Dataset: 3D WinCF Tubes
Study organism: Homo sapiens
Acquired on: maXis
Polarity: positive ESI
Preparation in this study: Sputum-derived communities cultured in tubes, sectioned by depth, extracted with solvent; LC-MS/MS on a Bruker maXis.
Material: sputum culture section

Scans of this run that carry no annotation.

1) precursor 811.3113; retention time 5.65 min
100.941 / 63, 184.075 / 91, 227.945 / 66, 288.018 / 70, 367.239 / 69, 425.133 / 1000, 426.138 / 381, 426.513 / 64, 427.136 / 271, 529.016 / 65, 612.058 / 66, 627.554 / 60, 727.863 / 65, 756.817 / 60

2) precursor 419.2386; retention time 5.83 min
100.046 / 88, 109.014 / 103, 137.076 / 78, 149.988 / 88, 156.030 / 79, 176.114 / 75, 177.062 / 91, 195.076 / 72, 214.863 / 85, 231.149 / 91, 252.983 / 82, 306.243 / 100, 309.165 / 96, 419.240 / 1000

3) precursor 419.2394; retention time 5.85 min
102.048 / 139, 109.095 / 120, 119.077 / 112, 123.115 / 184, 145.018 / 120, 202.104 / 112, 203.110 / 110, 257.924 / 118, 268.118 / 129, 307.005 / 114, 352.956 / 143, 356.189 / 137, 417.033 / 99, 419.239 / 1000

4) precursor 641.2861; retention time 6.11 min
119.080 / 164, 230.132 / 91, 233.071 / 288, 242.075 / 126, 248.993 / 93, 300.109 / 708, 301.115 / 272, 367.147 / 1000, 368.150 / 129, 369.146 / 91, 434.185 / 789, 434.685 / 404, 435.178 / 119, 437.193 / 123

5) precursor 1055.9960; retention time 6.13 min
367.667 / 97, 434.187 / 1000, 434.685 / 515, 435.185 / 104, 437.186 / 123, 506.177 / 129, 601.183 / 121, 638.215 / 106, 641.283 / 282, 641.782 / 212, 642.301 / 265, 643.276 / 144, 643.784 / 123, 1037.400 / 99

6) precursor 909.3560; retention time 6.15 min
119.079 / 52, 281.237 / 61, 374.383 / 61, 437.193 / 1000, 438.195 / 316, 439.200 / 61, 453.167 / 58, 491.131 / 123, 492.135 / 106, 493.328 / 63, 495.151 / 169, 496.154 / 122, 497.143 / 79, 499.164 / 215

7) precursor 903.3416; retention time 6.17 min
348.090 / 132, 362.369 / 114, 437.190 / 200, 453.162 / 266, 471.170 / 157, 487.174 / 231, 489.135 / 1000, 490.137 / 560, 490.290 / 116, 491.131 / 271, 492.134 / 188, 495.138 / 109, 507.159 / 120, 717.128 / 107

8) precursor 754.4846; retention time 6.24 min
150.954 / 73, 184.069 / 369, 192.149 / 72, 233.184 / 75, 235.125 / 75, 263.234 / 83, 340.227 / 72, 437.189 / 1000, 438.195 / 289, 456.197 / 72, 465.908 / 76, 537.024 / 77, 611.953 / 95, 707.898 / 77

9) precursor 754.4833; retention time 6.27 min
176.066 / 137, 184.070 / 441, 234.199 / 135, 345.236 / 144, 374.463 / 137, 414.778 / 146, 437.189 / 1000, 438.197 / 329, 439.203 / 148, 440.205 / 128, 470.255 / 126, 527.850 / 158, 573.115 / 126, 751.487 / 144

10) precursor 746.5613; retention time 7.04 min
145.089 / 220, 169.062 / 203, 184.068 / 1000, 184.098 / 275, 252.278 / 258, 293.090 / 241, 343.303 / 203, 384.295 / 220, 483.869 / 224, 600.140 / 224, 603.535 / 424, 604.545 / 241, 605.543 / 705, 606.554 / 247

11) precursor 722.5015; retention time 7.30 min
89.055 / 542, 95.079 / 226, 123.113 / 226, 133.081 / 205, 164.916 / 150, 177.113 / 284, 184.069 / 1000, 185.072 / 190, 247.201 / 246, 291.234 / 342, 577.521 / 154, 578.519 / 195, 605.547 / 222, 719.499 / 214

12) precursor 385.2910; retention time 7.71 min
82.072 / 146, 93.063 / 117, 124.997 / 125, 130.043 / 123, 143.080 / 150, 181.046 / 109, 186.140 / 140, 192.166 / 119, 202.105 / 113, 209.114 / 115, 324.322 / 302, 324.392 / 119, 325.227 / 125, 385.292 / 1000

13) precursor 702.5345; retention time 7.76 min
89.054 / 334, 99.116 / 141, 133.082 / 499, 133.105 / 180, 177.107 / 178, 184.071 / 1000, 222.145 / 138, 234.023 / 141, 449.266 / 171, 485.147 / 145, 503.303 / 385, 504.312 / 169, 561.519 / 171, 563.556 / 141

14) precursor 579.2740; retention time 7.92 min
97.095 / 138, 119.083 / 216, 129.048 / 135, 135.111 / 164, 155.115 / 176, 172.996 / 144, 233.079 / 160, 261.114 / 140, 303.230 / 156, 361.835 / 156, 395.360 / 182, 561.270 / 293, 563.260 / 180, 579.278 / 1000

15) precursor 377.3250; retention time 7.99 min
91.051 / 559, 107.057 / 365, 119.081 / 553, 129.064 / 371, 143.080 / 1000, 143.161 / 359, 147.086 / 329, 169.076 / 335, 182.080 / 471, 184.069 / 312, 185.081 / 382, 195.088 / 471, 209.092 / 318, 269.990 / 359

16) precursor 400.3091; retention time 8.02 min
50.963 / 221, 94.058 / 236, 109.101 / 232, 112.985 / 214, 117.067 / 236, 125.003 / 337, 138.972 / 232, 139.070 / 243, 163.007 / 202, 184.070 / 240, 241.274 / 232, 248.175 / 251, 264.261 / 337, 400.308 / 1000

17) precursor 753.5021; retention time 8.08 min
124.997 / 115, 146.987 / 102, 184.070 / 928, 195.118 / 75, 368.353 / 88, 388.132 / 72, 388.245 / 1000, 389.249 / 255, 429.149 / 83, 480.334 / 72, 573.492 / 83, 636.088 / 80, 648.603 / 75, 691.504 / 72

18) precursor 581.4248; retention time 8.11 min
68.023 / 123, 69.087 / 140, 117.091 / 241, 134.094 / 120, 155.006 / 123, 157.009 / 129, 164.929 / 125, 173.019 / 140, 299.128 / 137, 302.151 / 125, 302.208 / 1000, 303.212 / 233, 317.210 / 192, 408.193 / 120

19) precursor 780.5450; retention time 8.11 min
86.091 / 70, 146.977 / 181, 184.070 / 1000, 297.257 / 71, 385.262 / 74, 575.490 / 82, 577.512 / 69, 597.481 / 165, 598.484 / 71, 598.547 / 76, 625.498 / 72, 640.477 / 70, 695.545 / 70, 780.551 / 110

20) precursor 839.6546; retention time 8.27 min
146.983 / 257, 184.070 / 1000, 185.072 / 242, 204.086 / 173, 205.132 / 173, 226.943 / 182, 577.516 / 187, 579.535 / 161, 597.490 / 235, 780.553 / 283, 780.623 / 228, 781.585 / 408, 836.614 / 163, 839.652 / 273

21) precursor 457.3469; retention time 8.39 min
95.080 / 44, 121.072 / 50, 125.024 / 47, 157.095 / 55, 174.143 / 56, 189.027 / 47, 208.035 / 46, 241.225 / 50, 325.308 / 104, 382.345 / 53, 389.374 / 47, 437.300 / 51, 439.328 / 54, 457.347 / 1000

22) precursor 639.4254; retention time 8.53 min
108.080 / 99, 110.108 / 89, 147.119 / 92, 182.226 / 78, 198.148 / 81, 219.172 / 1000, 220.175 / 99, 272.074 / 80, 298.733 / 91, 421.255 / 95, 433.163 / 74, 496.401 / 78, 583.352 / 184, 639.429 / 701

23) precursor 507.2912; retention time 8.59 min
107.045 / 177, 151.072 / 286, 179.067 / 519, 180.068 / 324, 197.078 / 862, 198.081 / 179, 223.139 / 211, 235.132 / 254, 240.093 / 213, 253.143 / 311, 335.139 / 184, 447.269 / 426, 461.235 / 161, 507.294 / 1000

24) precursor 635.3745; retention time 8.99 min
184.070 / 221, 251.085 / 193, 270.102 / 151, 403.204 / 190, 463.229 / 331, 463.280 / 145, 464.264 / 150, 520.281 / 185, 572.392 / 125, 575.354 / 395, 576.356 / 182, 632.410 / 555, 633.415 / 163, 635.378 / 1000

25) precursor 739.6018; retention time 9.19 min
120.961 / 65, 164.005 / 74, 184.070 / 1000, 185.073 / 161, 186.075 / 92, 381.295 / 566, 382.300 / 221, 385.234 / 85, 599.502 / 157, 600.514 / 60, 603.537 / 154, 682.471 / 123, 683.477 / 83, 736.573 / 126

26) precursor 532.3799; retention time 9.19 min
121.062 / 156, 139.070 / 214, 163.109 / 156, 165.054 / 172, 177.035 / 161, 185.075 / 380, 195.060 / 308, 213.072 / 1000, 214.078 / 450, 229.066 / 149, 254.195 / 149, 269.137 / 189, 276.137 / 189, 532.379 / 166

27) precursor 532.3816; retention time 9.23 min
100.076 / 130, 142.099 / 127, 149.056 / 191, 165.052 / 125, 167.069 / 326, 170.046 / 119, 193.046 / 366, 195.060 / 129, 213.072 / 1000, 265.118 / 112, 295.286 / 122, 377.173 / 115, 419.258 / 172, 514.512 / 112

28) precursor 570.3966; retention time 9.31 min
96.101 / 76, 105.067 / 73, 205.083 / 106, 206.090 / 105, 233.075 / 107, 251.088 / 1000, 252.092 / 240, 262.142 / 98, 269.099 / 231, 270.102 / 113, 348.134 / 103, 351.015 / 74, 407.235 / 91, 460.269 / 198

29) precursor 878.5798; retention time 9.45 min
415.176 / 735, 416.179 / 220, 471.233 / 468, 527.300 / 1000, 528.307 / 332, 581.235 / 385, 584.363 / 211, 603.537 / 248, 619.290 / 278, 637.306 / 229, 638.302 / 206, 693.364 / 362, 694.381 / 255, 731.418 / 352

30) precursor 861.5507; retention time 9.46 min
184.069 / 514, 283.017 / 361, 306.977 / 209, 415.174 / 1000, 416.186 / 207, 471.237 / 935, 472.236 / 295, 527.302 / 721, 528.305 / 344, 583.362 / 279, 619.284 / 336, 637.294 / 365, 693.355 / 213, 731.416 / 221

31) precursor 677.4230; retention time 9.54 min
264.263 / 181, 282.271 / 211, 495.261 / 228, 505.276 / 382, 506.283 / 222, 551.327 / 197, 607.392 / 171, 617.404 / 396, 663.453 / 199, 674.455 / 211, 674.602 / 171, 675.410 / 219, 675.470 / 211, 677.424 / 1000

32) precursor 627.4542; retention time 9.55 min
161.127 / 172, 205.092 / 189, 207.035 / 196, 238.104 / 249, 248.125 / 630, 249.131 / 352, 266.137 / 1000, 267.141 / 196, 277.148 / 163, 284.145 / 267, 308.146 / 232, 355.071 / 225, 463.302 / 325, 627.458 / 183

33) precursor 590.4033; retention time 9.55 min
89.913 / 127, 151.093 / 105, 153.050 / 132, 163.072 / 99, 209.069 / 105, 222.112 / 117, 249.109 / 112, 291.222 / 105, 478.273 / 411, 479.262 / 112, 580.838 / 103, 587.455 / 127, 587.534 / 214, 590.401 / 1000

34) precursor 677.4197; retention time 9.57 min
233.094 / 155, 264.262 / 194, 279.083 / 331, 385.317 / 155, 495.262 / 355, 534.427 / 320, 535.444 / 155, 551.332 / 208, 607.392 / 420, 617.403 / 163, 664.465 / 231, 674.457 / 208, 675.471 / 222, 677.424 / 1000

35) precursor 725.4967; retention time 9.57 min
101.064 / 240, 184.070 / 843, 185.073 / 290, 254.151 / 209, 272.165 / 326, 306.170 / 399, 346.163 / 1000, 364.174 / 399, 364.210 / 217, 366.192 / 332, 476.297 / 230, 542.491 / 269, 685.432 / 545, 686.436 / 357

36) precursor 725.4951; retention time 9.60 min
101.067 / 234, 184.072 / 452, 300.158 / 343, 306.169 / 472, 324.180 / 309, 346.161 / 1000, 347.165 / 226, 364.169 / 295, 366.190 / 319, 367.198 / 238, 420.240 / 429, 542.489 / 241, 685.434 / 556, 686.436 / 378

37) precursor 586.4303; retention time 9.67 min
132.096 / 245, 135.073 / 144, 153.051 / 282, 161.055 / 151, 163.072 / 284, 181.047 / 725, 181.082 / 219, 207.063 / 404, 209.078 / 605, 225.072 / 182, 235.059 / 280, 253.068 / 1000, 254.071 / 192, 310.135 / 132

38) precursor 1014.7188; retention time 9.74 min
162.122 / 49, 322.208 / 53, 401.266 / 45, 477.312 / 99, 478.331 / 80, 558.376 / 104, 559.378 / 73, 560.389 / 1000, 561.393 / 421, 562.365 / 46, 562.403 / 102, 563.349 / 80, 725.569 / 47, 1012.765 / 55

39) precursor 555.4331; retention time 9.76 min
162.124 / 105, 163.108 / 121, 181.118 / 143, 190.118 / 323, 208.130 / 118, 218.114 / 111, 236.125 / 1000, 237.127 / 201, 239.088 / 138, 252.117 / 112, 254.135 / 273, 255.136 / 84, 391.278 / 226, 392.280 / 105

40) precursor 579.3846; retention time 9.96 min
104.101 / 100, 119.098 / 102, 186.089 / 94, 189.048 / 88, 245.162 / 91, 292.162 / 96, 321.260 / 93, 389.221 / 102, 466.250 / 188, 467.258 / 385, 523.309 / 154, 526.121 / 93, 577.369 / 533, 579.385 / 1000

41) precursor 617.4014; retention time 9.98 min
93.071 / 111, 110.069 / 109, 119.077 / 106, 169.063 / 119, 261.078 / 97, 279.084 / 109, 413.270 / 114, 431.194 / 130, 505.273 / 342, 506.283 / 122, 557.360 / 100, 586.361 / 103, 615.564 / 420, 617.403 / 1000

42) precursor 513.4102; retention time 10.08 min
123.033 / 57, 140.088 / 42, 161.132 / 48, 194.866 / 42, 221.150 / 46, 233.155 / 51, 237.179 / 45, 256.263 / 46, 264.229 / 56, 270.121 / 55, 277.224 / 46, 372.336 / 59, 510.337 / 58, 513.412 / 1000

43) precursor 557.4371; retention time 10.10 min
101.067 / 81, 109.099 / 70, 131.008 / 72, 199.145 / 61, 203.149 / 57, 231.094 / 69, 238.932 / 61, 247.123 / 85, 465.878 / 69, 519.293 / 63, 545.121 / 81, 552.077 / 63, 555.440 / 64, 557.436 / 1000

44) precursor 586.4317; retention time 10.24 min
121.061 / 166, 165.053 / 158, 167.069 / 234, 177.052 / 161, 177.085 / 459, 183.064 / 124, 193.048 / 298, 211.058 / 1000, 213.070 / 544, 222.115 / 159, 267.122 / 193, 268.118 / 139, 335.231 / 161, 545.360 / 168

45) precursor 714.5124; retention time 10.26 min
86.098 / 225, 126.100 / 156, 184.069 / 221, 223.092 / 175, 235.096 / 229, 263.086 / 215, 265.249 / 144, 279.078 / 206, 307.079 / 329, 312.126 / 154, 325.158 / 254, 381.165 / 269, 577.515 / 1000, 578.507 / 150

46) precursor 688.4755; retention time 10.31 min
205.082 / 127, 233.078 / 116, 251.089 / 650, 252.091 / 146, 269.100 / 321, 308.147 / 243, 309.150 / 84, 325.163 / 110, 516.327 / 115, 628.453 / 166, 629.457 / 87, 631.415 / 103, 686.459 / 203, 688.476 / 1000

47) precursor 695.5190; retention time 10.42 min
228.138 / 59, 246.145 / 89, 252.096 / 67, 256.131 / 106, 274.140 / 111, 284.131 / 121, 292.152 / 76, 302.137 / 173, 303.141 / 61, 320.147 / 1000, 321.148 / 177, 376.210 / 131, 394.224 / 128, 692.456 / 78

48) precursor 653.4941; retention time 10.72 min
83.885 / 181, 127.088 / 145, 250.083 / 142, 252.265 / 246, 264.266 / 672, 265.267 / 190, 279.110 / 142, 282.277 / 217, 283.277 / 166, 432.007 / 147, 509.017 / 137, 537.638 / 154, 650.492 / 164, 653.490 / 1000

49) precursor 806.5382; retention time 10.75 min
87.038 / 115, 146.979 / 242, 175.168 / 130, 184.069 / 1000, 186.097 / 134, 266.996 / 124, 277.144 / 192, 625.523 / 135, 706.525 / 117, 738.548 / 433, 739.550 / 472, 740.565 / 122, 749.503 / 137, 751.510 / 117

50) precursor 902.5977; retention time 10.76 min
158.120 / 178, 166.085 / 230, 285.114 / 198, 331.130 / 198, 334.008 / 201, 349.120 / 396, 470.353 / 175, 481.271 / 257, 565.231 / 178, 734.555 / 187, 738.543 / 181, 899.590 / 440, 900.587 / 423, 902.599 / 1000

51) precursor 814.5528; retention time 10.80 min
184.070 / 1000, 200.117 / 132, 203.125 / 128, 207.992 / 169, 283.115 / 173, 284.121 / 163, 305.102 / 121, 323.110 / 311, 361.158 / 180, 379.172 / 202, 509.305 / 136, 756.536 / 134, 812.508 / 180, 814.556 / 309

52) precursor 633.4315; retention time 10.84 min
80.941 / 95, 95.079 / 86, 166.087 / 87, 187.918 / 82, 239.046 / 138, 240.054 / 87, 319.111 / 86, 409.181 / 196, 465.236 / 135, 466.245 / 121, 521.304 / 511, 522.310 / 197, 631.460 / 109, 633.432 / 1000

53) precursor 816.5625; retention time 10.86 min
184.071 / 504, 277.103 / 163, 283.114 / 170, 305.101 / 362, 306.102 / 151, 323.113 / 671, 323.171 / 166, 379.174 / 346, 756.538 / 174, 757.541 / 177, 759.508 / 228, 813.559 / 174, 814.555 / 311, 816.561 / 1000

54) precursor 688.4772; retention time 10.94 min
80.942 / 278, 89.057 / 259, 137.125 / 204, 161.079 / 201, 188.099 / 227, 550.501 / 275, 574.423 / 243, 576.353 / 297, 577.349 / 198, 631.581 / 204, 685.548 / 345, 686.455 / 249, 686.636 / 230, 688.475 / 1000

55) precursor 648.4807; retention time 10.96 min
154.062 / 157, 190.116 / 351, 227.105 / 159, 264.264 / 1000, 265.271 / 250, 286.146 / 155, 304.149 / 167, 305.166 / 208, 322.168 / 222, 378.225 / 395, 379.221 / 206, 462.272 / 192, 645.609 / 155, 646.632 / 343

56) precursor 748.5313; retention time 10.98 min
111.112 / 84, 184.069 / 197, 340.211 / 82, 603.533 / 261, 604.532 / 88, 605.541 / 376, 606.549 / 83, 636.401 / 165, 666.526 / 117, 667.527 / 126, 688.503 / 414, 689.514 / 103, 744.540 / 88, 748.536 / 1000

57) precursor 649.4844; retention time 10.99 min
188.106 / 205, 190.120 / 187, 226.121 / 208, 264.265 / 1000, 265.269 / 180, 282.274 / 273, 286.140 / 426, 297.088 / 169, 322.162 / 193, 378.228 / 289, 406.216 / 371, 462.291 / 187, 647.442 / 305, 649.490 / 182

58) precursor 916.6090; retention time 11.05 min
110.067 / 172, 143.080 / 163, 207.119 / 175, 256.261 / 150, 289.150 / 155, 393.178 / 163, 407.180 / 271, 536.142 / 197, 725.576 / 219, 854.590 / 167, 913.641 / 357, 914.598 / 862, 914.660 / 177, 916.615 / 1000

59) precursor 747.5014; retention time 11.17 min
184.070 / 104, 205.083 / 75, 233.076 / 99, 251.089 / 301, 269.100 / 92, 603.534 / 113, 604.534 / 110, 605.545 / 100, 606.547 / 79, 687.483 / 70, 743.523 / 110, 744.538 / 286, 745.538 / 184, 747.502 / 1000

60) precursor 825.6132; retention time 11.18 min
101.066 / 308, 288.155 / 136, 306.164 / 138, 316.153 / 139, 334.164 / 1000, 335.168 / 184, 352.174 / 692, 353.175 / 339, 374.159 / 170, 392.173 / 131, 464.296 / 215, 645.479 / 176, 769.485 / 131, 825.604 / 288

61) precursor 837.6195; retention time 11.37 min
277.105 / 196, 282.146 / 145, 300.154 / 203, 318.168 / 276, 328.156 / 209, 346.161 / 1000, 347.134 / 132, 347.169 / 245, 364.176 / 876, 476.296 / 172, 589.451 / 160, 782.559 / 232, 833.541 / 250, 834.549 / 163

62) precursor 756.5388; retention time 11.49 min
146.981 / 44, 184.072 / 149, 207.060 / 35, 225.073 / 67, 256.126 / 41, 274.144 / 43, 320.148 / 237, 321.153 / 62, 338.157 / 45, 584.390 / 57, 644.402 / 72, 696.516 / 43, 697.519 / 36, 756.538 / 1000

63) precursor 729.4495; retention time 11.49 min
184.070 / 384, 252.095 / 165, 322.201 / 174, 382.219 / 184, 383.218 / 170, 542.494 / 209, 591.541 / 177, 615.495 / 177, 628.544 / 186, 658.502 / 260, 659.507 / 170, 661.462 / 1000, 662.470 / 500, 666.467 / 219

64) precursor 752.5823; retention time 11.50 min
256.130 / 72, 274.141 / 82, 275.145 / 50, 302.135 / 158, 303.139 / 60, 320.147 / 1000, 321.150 / 135, 338.156 / 82, 450.284 / 44, 584.400 / 44, 644.413 / 55, 696.507 / 54, 749.530 / 87, 750.541 / 47

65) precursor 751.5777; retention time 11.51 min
251.087 / 64, 274.141 / 61, 275.144 / 51, 292.151 / 75, 302.133 / 127, 320.146 / 1000, 321.150 / 250, 322.152 / 63, 338.153 / 133, 450.282 / 52, 562.407 / 55, 747.500 / 63, 748.519 / 82, 749.532 / 77

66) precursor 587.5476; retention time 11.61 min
171.028 / 123, 191.022 / 125, 219.168 / 111, 232.064 / 103, 233.031 / 121, 245.160 / 113, 258.001 / 105, 264.165 / 123, 303.173 / 134, 399.236 / 111, 455.283 / 103, 585.466 / 113, 585.622 / 126, 587.554 / 1000

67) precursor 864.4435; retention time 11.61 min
117.066 / 153, 119.081 / 247, 119.968 / 156, 144.109 / 191, 251.106 / 194, 361.213 / 158, 413.292 / 179, 427.245 / 235, 429.253 / 179, 808.577 / 232, 813.579 / 156, 854.609 / 176, 862.578 / 446, 864.445 / 1000

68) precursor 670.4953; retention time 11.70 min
121.062 / 43, 175.113 / 47, 177.086 / 70, 204.137 / 41, 205.135 / 48, 239.093 / 78, 337.231 / 66, 446.246 / 121, 446.328 / 47, 558.368 / 206, 559.371 / 122, 563.780 / 50, 623.630 / 45, 670.495 / 1000

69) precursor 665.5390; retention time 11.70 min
175.102 / 144, 177.123 / 103, 202.119 / 138, 204.133 / 447, 205.138 / 102, 206.137 / 101, 248.122 / 136, 250.135 / 149, 264.260 / 173, 276.118 / 1000, 277.124 / 122, 282.269 / 167, 294.128 / 333, 663.458 / 214

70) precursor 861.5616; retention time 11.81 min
119.082 / 516, 185.073 / 169, 219.096 / 169, 247.091 / 156, 283.007 / 166, 311.113 / 286, 325.111 / 159, 332.809 / 161, 352.104 / 271, 419.222 / 154, 427.245 / 191, 858.602 / 213, 859.578 / 174, 861.569 / 1000

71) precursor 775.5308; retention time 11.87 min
124.999 / 133, 165.115 / 113, 184.070 / 284, 189.111 / 102, 190.044 / 113, 190.116 / 102, 265.064 / 189, 284.084 / 124, 310.280 / 101, 351.104 / 120, 533.265 / 113, 631.562 / 104, 685.358 / 102, 775.526 / 1000

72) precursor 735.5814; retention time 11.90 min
184.068 / 703, 185.076 / 191, 209.226 / 175, 279.129 / 212, 307.932 / 146, 391.256 / 1000, 392.267 / 266, 409.267 / 177, 521.392 / 143, 522.390 / 150, 576.528 / 158, 597.480 / 162, 623.452 / 208, 735.581 / 187

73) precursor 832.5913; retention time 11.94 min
117.089 / 154, 177.046 / 161, 184.069 / 281, 281.048 / 221, 297.097 / 164, 355.066 / 367, 356.075 / 336, 407.299 / 156, 576.498 / 161, 577.523 / 172, 721.498 / 154, 761.499 / 164, 830.547 / 161, 832.595 / 1000

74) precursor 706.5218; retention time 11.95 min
101.067 / 174, 123.089 / 201, 139.113 / 215, 140.182 / 174, 184.071 / 1000, 262.858 / 186, 264.268 / 221, 306.121 / 198, 362.202 / 174, 415.314 / 189, 468.312 / 198, 551.322 / 192, 594.400 / 233, 704.544 / 235

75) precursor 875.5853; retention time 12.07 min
275.196 / 109, 305.097 / 222, 323.110 / 145, 397.191 / 145, 399.196 / 105, 589.433 / 117, 752.518 / 145, 806.552 / 110, 808.583 / 125, 808.661 / 100, 815.556 / 175, 872.618 / 697, 873.627 / 471, 875.586 / 1000

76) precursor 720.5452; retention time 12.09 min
153.159 / 268, 173.021 / 171, 177.116 / 174, 184.068 / 163, 226.969 / 197, 354.247 / 168, 400.275 / 174, 452.300 / 203, 550.383 / 161, 576.512 / 221, 577.517 / 308, 608.419 / 502, 659.589 / 161, 720.544 / 1000

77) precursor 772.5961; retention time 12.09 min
184.074 / 548, 263.083 / 783, 265.069 / 475, 267.090 / 585, 279.091 / 654, 285.096 / 1000, 286.101 / 470, 307.080 / 424, 308.084 / 484, 323.147 / 544, 335.152 / 442, 341.163 / 489, 381.156 / 903, 391.212 / 489

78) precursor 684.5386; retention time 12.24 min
123.928 / 127, 149.054 / 289, 177.050 / 186, 189.024 / 116, 189.089 / 116, 206.135 / 116, 221.045 / 140, 232.917 / 114, 239.052 / 1000, 241.068 / 339, 257.066 / 122, 295.114 / 196, 313.124 / 320, 425.250 / 117

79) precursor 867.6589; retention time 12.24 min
95.080 / 136, 101.065 / 217, 305.098 / 134, 323.110 / 1000, 332.146 / 149, 362.161 / 146, 379.169 / 425, 380.165 / 151, 397.184 / 341, 436.230 / 205, 437.239 / 156, 509.311 / 146, 863.579 / 132, 865.635 / 197

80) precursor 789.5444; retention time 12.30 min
124.083 / 60, 184.069 / 559, 235.093 / 50, 279.084 / 71, 280.089 / 87, 337.965 / 53, 354.164 / 56, 505.263 / 49, 674.460 / 54, 677.426 / 61, 785.575 / 46, 786.581 / 101, 787.587 / 164, 789.544 / 1000

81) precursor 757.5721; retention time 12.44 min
165.827 / 132, 177.124 / 140, 184.073 / 1000, 207.257 / 162, 235.160 / 156, 337.244 / 125, 373.205 / 132, 645.440 / 294, 646.457 / 175, 691.513 / 182, 695.565 / 129, 697.490 / 162, 755.655 / 156, 757.577 / 945

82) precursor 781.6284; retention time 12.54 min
146.978 / 193, 184.069 / 141, 207.098 / 206, 235.095 / 211, 261.072 / 212, 279.084 / 882, 280.087 / 117, 290.134 / 193, 297.094 / 1000, 298.096 / 212, 318.132 / 112, 336.142 / 180, 353.154 / 491, 354.157 / 140

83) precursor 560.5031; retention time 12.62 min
101.069 / 144, 120.989 / 137, 158.967 / 142, 160.029 / 149, 162.050 / 147, 165.119 / 135, 192.134 / 147, 195.061 / 171, 210.056 / 142, 313.938 / 142, 327.096 / 137, 542.486 / 159, 557.574 / 168, 560.505 / 1000

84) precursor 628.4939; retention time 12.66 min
107.084 / 36, 158.956 / 32, 193.803 / 42, 243.210 / 33, 282.266 / 32, 371.219 / 33, 560.018 / 39, 560.503 / 1000, 560.585 / 54, 561.507 / 343, 561.594 / 44, 562.510 / 56, 563.519 / 44

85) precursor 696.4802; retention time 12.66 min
159.110 / 58, 181.040 / 57, 241.124 / 56, 253.070 / 61, 311.304 / 61, 341.184 / 58, 560.506 / 1000, 560.584 / 67, 560.634 / 57, 561.506 / 245, 561.574 / 52, 562.514 / 90, 598.500 / 53, 694.632 / 207

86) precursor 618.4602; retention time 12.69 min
80.943 / 218, 101.065 / 148, 166.090 / 132, 176.060 / 139, 193.085 / 121, 198.042 / 132, 421.405 / 153, 552.854 / 135, 560.500 / 1000, 561.505 / 541, 562.513 / 353, 615.501 / 121, 615.571 / 148, 616.584 / 160

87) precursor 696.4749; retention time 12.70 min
87.041 / 39, 156.107 / 52, 175.131 / 41, 181.042 / 85, 253.065 / 99, 254.073 / 41, 309.132 / 76, 327.146 / 76, 523.121 / 44, 549.504 / 42, 560.499 / 1000, 561.506 / 219, 562.504 / 46, 694.627 / 113

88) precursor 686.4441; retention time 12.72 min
87.038 / 78, 150.093 / 71, 175.131 / 106, 216.916 / 71, 259.074 / 72, 379.307 / 84, 450.475 / 72, 560.497 / 1000, 560.635 / 79, 561.502 / 318, 562.515 / 103, 619.523 / 126, 620.543 / 94, 683.544 / 83

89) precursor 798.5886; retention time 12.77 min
164.010 / 151, 181.051 / 200, 182.050 / 140, 190.019 / 120, 216.993 / 128, 283.279 / 115, 327.135 / 117, 341.143 / 118, 348.141 / 115, 560.504 / 448, 561.508 / 159, 639.495 / 132, 687.483 / 115, 798.584 / 1000

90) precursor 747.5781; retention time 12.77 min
99.114 / 141, 153.129 / 123, 161.012 / 137, 184.076 / 186, 200.206 / 143, 267.272 / 150, 353.973 / 129, 477.140 / 150, 560.499 / 277, 603.537 / 303, 605.550 / 325, 633.446 / 137, 745.562 / 192, 747.579 / 1000

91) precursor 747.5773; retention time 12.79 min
82.939 / 149, 109.095 / 145, 184.073 / 141, 188.080 / 167, 208.890 / 188, 241.065 / 196, 311.323 / 141, 603.531 / 294, 605.552 / 406, 606.547 / 233, 619.529 / 188, 620.518 / 176, 745.557 / 374, 747.571 / 1000

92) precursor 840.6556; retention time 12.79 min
184.066 / 131, 203.127 / 139, 217.079 / 266, 264.259 / 133, 279.086 / 296, 280.090 / 240, 297.096 / 1000, 298.096 / 145, 336.141 / 224, 409.218 / 163, 457.976 / 137, 567.464 / 131, 591.462 / 139, 703.526 / 141

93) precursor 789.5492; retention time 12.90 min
124.082 / 101, 181.051 / 112, 184.071 / 1000, 185.072 / 91, 224.108 / 75, 256.127 / 69, 258.147 / 66, 279.086 / 99, 320.111 / 89, 359.224 / 77, 561.491 / 82, 649.506 / 94, 678.442 / 66, 789.552 / 371

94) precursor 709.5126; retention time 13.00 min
439.203 / 195, 495.263 / 483, 496.268 / 232, 551.325 / 558, 551.464 / 113, 552.330 / 207, 607.387 / 1000, 608.391 / 579, 609.388 / 116, 639.484 / 121, 663.447 / 629, 664.459 / 504, 665.448 / 167, 705.514 / 122
